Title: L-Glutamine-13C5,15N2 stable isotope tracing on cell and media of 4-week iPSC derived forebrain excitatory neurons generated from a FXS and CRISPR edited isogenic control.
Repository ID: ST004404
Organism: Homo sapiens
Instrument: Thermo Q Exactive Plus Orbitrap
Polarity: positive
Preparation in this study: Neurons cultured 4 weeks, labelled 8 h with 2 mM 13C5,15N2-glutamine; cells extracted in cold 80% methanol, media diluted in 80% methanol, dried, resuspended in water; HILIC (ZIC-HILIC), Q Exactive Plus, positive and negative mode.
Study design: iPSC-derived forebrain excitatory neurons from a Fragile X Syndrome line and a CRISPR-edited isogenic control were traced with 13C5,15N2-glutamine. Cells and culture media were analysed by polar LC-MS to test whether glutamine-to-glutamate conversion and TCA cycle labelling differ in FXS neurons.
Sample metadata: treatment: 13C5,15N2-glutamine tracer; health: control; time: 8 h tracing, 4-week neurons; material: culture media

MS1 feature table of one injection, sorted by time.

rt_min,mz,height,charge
6.92,164.067,6.1e5,-
6.92,162.104,2.5e5,-
6.92,162.102,1.4e5,-
6.92,125.038,1.2e5,-
6.92,333.169,8.8e4,-
6.92,186.944,6.8e4,-
6.92,168.946,6.5e4,-
6.92,137.984,5.8e4,-
6.94,162.122,1.4e5,-
6.94,162.127,1.3e5,-
6.94,166.065,1.0e5,-
6.94,234.918,9.7e4,-
6.94,181.008,8.9e4,-
6.94,162.179,8.4e4,-
6.94,177.051,8.2e4,-
6.94,162.091,7.7e4,-
6.94,218.028,6.5e4,-
6.94,177.001,4.8e4,-
6.94,286.958,4.6e4,-
6.94,153.077,4.0e4,-
6.97,146.980,3.6e5,-
6.97,142.948,1.1e5,-
6.97,343.190,1.1e5,-
6.97,156.991,9.0e4,-
6.97,120.048,5.4e4,-
6.97,239.128,4.9e4,-
6.97,178.036,4.8e4,-
6.97,225.196,4.1e4,-
6.97,195.113,3.8e4,-
6.97,160.133,3.5e4,-
6.97,193.108,3.4e4,-
6.97,244.079,3.2e4,-
6.97,80.025,3.1e4,-
6.99,173.092,2.8e5,-
6.99,163.110,2.2e5,-
6.99,416.373,2.0e5,-
6.99,165.051,1.3e5,-
6.99,220.071,1.0e5,-
6.99,237.196,9.2e4,-
6.99,183.161,7.7e4,-
